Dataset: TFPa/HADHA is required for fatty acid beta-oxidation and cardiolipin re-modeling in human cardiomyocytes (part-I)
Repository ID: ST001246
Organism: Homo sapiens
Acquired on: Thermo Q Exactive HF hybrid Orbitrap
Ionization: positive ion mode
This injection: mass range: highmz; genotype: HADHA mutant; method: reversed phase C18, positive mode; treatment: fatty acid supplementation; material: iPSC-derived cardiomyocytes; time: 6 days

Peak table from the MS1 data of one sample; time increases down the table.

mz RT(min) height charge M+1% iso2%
1642.8823 9.01 6.6e4 1 90 65
1627.9261 9.01 5.8e4 - - -
1720.8159 9.01 5.4e4 - - -
1540.4300 9.01 5.1e4 1 62 -
1639.8954 9.01 4.9e4 1 73 -
1621.8601 9.01 4.9e4 1 81 62
1702.8359 9.01 4.8e4 1 94 -
1557.4029 9.01 4.7e4 2 257 -
1676.8346 9.01 4.6e4 - - -
1655.8447 9.01 4.6e4 1 140 -
1620.8808 9.01 4.2e4 - - -
1577.1156 9.01 3.8e4 1 109 -
1678.8437 9.01 3.7e4 1 108 -
1587.8934 9.02 1.6e5 - - -
1657.8571 9.02 1.5e5 1 115 103
1536.9295 9.02 1.3e5 1 67 53
1527.9317 9.02 8.3e4 - - -
1636.8653 9.02 8.2e4 - - -
1605.3702 9.02 6.8e4 - - -
1619.4491 9.02 6.8e4 1 123 79
1570.9161 9.02 6.5e4 2 181 -
1568.4178 9.02 6.2e4 1 84 -
1618.3625 9.02 6.2e4 2 119 -
1596.8859 9.02 5.9e4 - - -
1647.8574 9.02 5.5e4 1 80 68
1626.3686 9.02 5.4e4 - - -
1564.0997 9.02 5.1e4 1 64 -
1646.3501 9.02 5.1e4 2 138 -
1682.8552 9.02 4.9e4 - - -
1688.8400 9.02 4.8e4 - - -
1481.0155 9.02 4.7e4 - - -
1671.3453 9.02 4.5e4 1 65 -
1510.4287 9.02 4.5e4 - - -
1667.8750 9.02 4.3e4 1 91 79
1673.8344 9.02 4.2e4 1 108 -
1618.4593 9.02 4.0e4 - - -
1658.3605 9.02 3.9e4 1 108 -
1671.8661 9.02 3.7e4 - - -
1619.3563 9.02 3.5e4 - - -
1607.3762 9.02 3.4e4 1 87 -
1599.9007 9.02 2.6e5 1 122 -
1437.9803 9.02 2.3e5 1 88 44
1456.0112 9.02 2.3e5 1 43 -
1459.9628 9.02 1.9e5 1 79 42
1542.4444 9.02 1.7e5 1 70 19
1588.3939 9.02 1.3e5 - - -
1717.8159 9.02 8.5e4 1 109 70
1616.3682 9.02 7.6e4 - - -
1684.8769 9.02 6.4e4 - - -
1715.8125 9.02 5.9e4 - - -
1776.7758 9.02 5.8e4 1 70 -
1579.4141 9.02 5.6e4 2 105 -
1373.9499 9.02 5.4e4 1 81 -
1686.8711 9.02 4.7e4 - - -
1727.8404 9.02 4.7e4 - - -
1391.9784 9.02 4.1e4 - - -
1760.7926 9.02 3.8e4 - - -
1499.4303 9.02 3.6e4 - - -
1668.3510 9.02 3.4e4 - - -
1629.8774 9.02 8.2e4 1 88 -
1630.3817 9.02 7.9e4 - - -
1675.8288 9.02 5.6e4 - - -
1652.8360 9.02 5.4e4 1 116 78
1688.3373 9.02 5.4e4 - - -
1501.4408 9.02 5.2e4 - - -
1598.3920 9.02 5.0e4 2 106 -
1609.9229 9.02 4.7e4 1 109 -
1581.3913 9.02 4.0e4 1 81 -
1656.3506 9.02 4.0e4 2 162 -
1773.7738 9.02 3.5e4 1 117 -
1628.3688 9.02 3.5e4 - - -
1713.8037 9.02 3.5e4 1 128 -
1709.8024 9.02 3.4e4 - - -
1702.3096 9.02 3.4e4 - - -
1610.3743 9.02 3.4e4 1 110 -
1741.8207 9.02 3.4e4 1 132 -
1699.8306 9.03 4.9e4 1 76 94
1716.8168 9.03 8.1e4 - - -
1573.4275 9.03 4.8e4 - - -
1390.9754 9.03 4.8e4 - - -
1612.8540 9.03 4.2e4 - - -
1744.8318 9.03 4.1e4 1 82 -
1644.8529 9.03 4.1e4 - - -
1458.0123 9.03 3.9e4 - - -
1622.8580 9.03 3.8e4 - - -
1732.7961 9.03 3.7e4 - - -
1676.3351 9.03 3.7e4 - - -
1663.3251 9.03 3.6e4 1 87 57
1706.8242 9.03 3.3e4 - - -
1629.3778 9.03 5.4e4 - - -
1560.9195 9.03 4.8e4 - - -
1737.8066 9.03 3.6e4 - - -
1712.8032 9.03 3.4e4 - - -
1599.3953 9.03 3.3e4 - - -
1704.8048 9.04 3.7e4 - - -
1618.3727 9.06 3.9e4 - - -
1395.9313 9.07 5.9e4 1 75 -
1683.8699 9.07 3.8e4 - - -
1443.9250 9.11 1.7e5 - - -
1626.9179 9.11 7.5e4 - - -
1628.9092 9.11 4.0e4 - - -
1544.4649 9.11 4.0e4 - - -
1689.8013 9.11 3.8e4 - - -
1465.9129 9.12 1.6e5 1 72 74
1523.9933 9.12 3.9e5 1 97 47
1545.9811 9.12 2.1e5 1 71 40
1444.9292 9.12 1.6e5 - - -
1567.9622 9.12 1.1e5 1 102 55
1627.9265 9.12 8.2e4 - - -
1685.8877 9.12 5.0e4 1 83 -
1525.8771 9.12 4.5e4 - - -
1625.9056 9.12 4.0e4 - - -
1778.7787 9.12 3.6e4 1 91 64
1555.4460 9.12 3.3e4 1 75 -
1505.0222 9.13 6.3e4 - - -
1481.0232 9.13 4.5e4 - - -
1647.8641 9.13 3.6e4 - - -
1750.7640 9.14 3.8e4 - - -
1533.4008 9.14 4.5e4 - - -
1457.9364 9.15 4.2e4 - - -
1566.8660 9.15 3.5e4 - - -
1608.8433 9.15 1.0e5 1 124 77
1457.4287 9.15 9.8e4 - - -
1551.3855 9.15 8.0e4 - - -
1468.4288 9.15 7.4e4 2 123 -
1459.4238 9.15 6.4e4 1 53 -
1478.9130 9.15 6.0e4 2 126 -
1456.4179 9.15 5.7e4 - - -
1571.9015 9.15 5.4e4 - - -
1580.3629 9.15 5.2e4 - - -
1622.8526 9.15 5.2e4 1 70 -
1666.8030 9.15 5.0e4 1 164 -
1582.3804 9.15 4.4e4 - - -
1627.9049 9.15 4.3e4 - - -
1613.8825 9.15 4.1e4 - - -
1649.8312 9.15 3.7e4 - - -
1685.8621 9.15 3.7e4 - - -
1632.3513 9.15 3.5e4 1 99 -
1591.3590 9.15 3.5e4 1 146 -
1623.3572 9.16 3.8e4 1 75 -
1601.3858 9.16 3.5e4 1 125 -
1506.4403 9.17 2.9e5 - - -
1549.8837 9.17 2.8e5 1 103 80
1492.4301 9.17 2.3e5 1 104 -
1470.4432 9.17 2.1e5 1 69 -
1517.4376 9.17 1.6e5 - - -
1480.9304 9.17 1.6e5 2 171 -
1635.8595 9.17 1.3e5 - - -
1559.9218 9.17 1.2e5 1 75 -
1521.3927 9.17 1.2e5 1 86 -
1463.9204 9.17 1.1e5 1 86 -
1607.8397 9.17 1.0e5 - - -
1546.4118 9.17 9.8e4 - - -
1485.8977 9.17 8.9e4 1 119 -
1611.8520 9.17 8.3e4 1 59 -
1529.9179 9.17 8.3e4 - - -
1592.8706 9.17 7.6e4 1 116 -
1692.8114 9.17 7.3e4 - - -
1458.4269 9.17 7.2e4 - - -
1550.3820 9.17 6.5e4 - - -
1562.8851 9.17 6.5e4 2 121 -
1420.0038 9.17 6.2e4 - - -
1514.4260 9.17 6.1e4 - - -
1604.3717 9.17 5.9e4 1 105 -
1668.7936 9.17 5.6e4 - - -
1694.8147 9.17 5.3e4 1 132 65
1478.4274 9.17 5.2e4 - - -
1665.7922 9.17 4.8e4 - - -
1532.8944 9.17 4.8e4 - - -
1561.3946 9.17 4.4e4 1 118 -
1621.3461 9.17 3.9e4 2 113 -
1650.8307 9.17 3.8e4 1 153 -
1726.7590 9.17 3.7e4 - - -
1665.3330 9.17 3.7e4 - - -
1467.4312 9.17 3.6e4 - - -
1676.8376 9.17 3.5e4 1 156 -
1629.8415 9.17 3.4e4 - - -
1751.7668 9.17 3.3e4 - - -
1495.4494 9.18 3.0e5 - - -
1534.9120 9.18 1.6e5 - - -
1535.4122 9.18 1.2e5 - - -
1531.4213 9.18 8.7e4 - - -
1618.8814 9.18 8.4e4 1 77 65
1427.0744 9.18 5.3e4 - - -
1670.8139 9.18 5.2e4 1 59 67
1556.8983 9.18 5.0e4 - - -
1664.8403 9.18 4.6e4 - - -
1443.2108 9.18 4.4e4 - - -
1543.4347 9.18 4.3e4 - - -
1426.1802 9.18 4.3e4 1 97 -
1581.3737 9.18 4.2e4 2 146 -
1650.3371 9.18 3.9e4 - - -
1631.3669 9.18 3.8e4 - - -
1567.8569 9.18 3.7e4 2 112 -
1539.4080 9.18 3.5e4 2 122 -
1572.3920 9.18 3.5e4 - - -
1528.1031 9.18 3.4e4 - - -
1499.4147 9.18 4.0e4 1 131 -
1606.8770 9.19 9.2e4 - - -
1483.9516 9.20 3.5e5 - - -
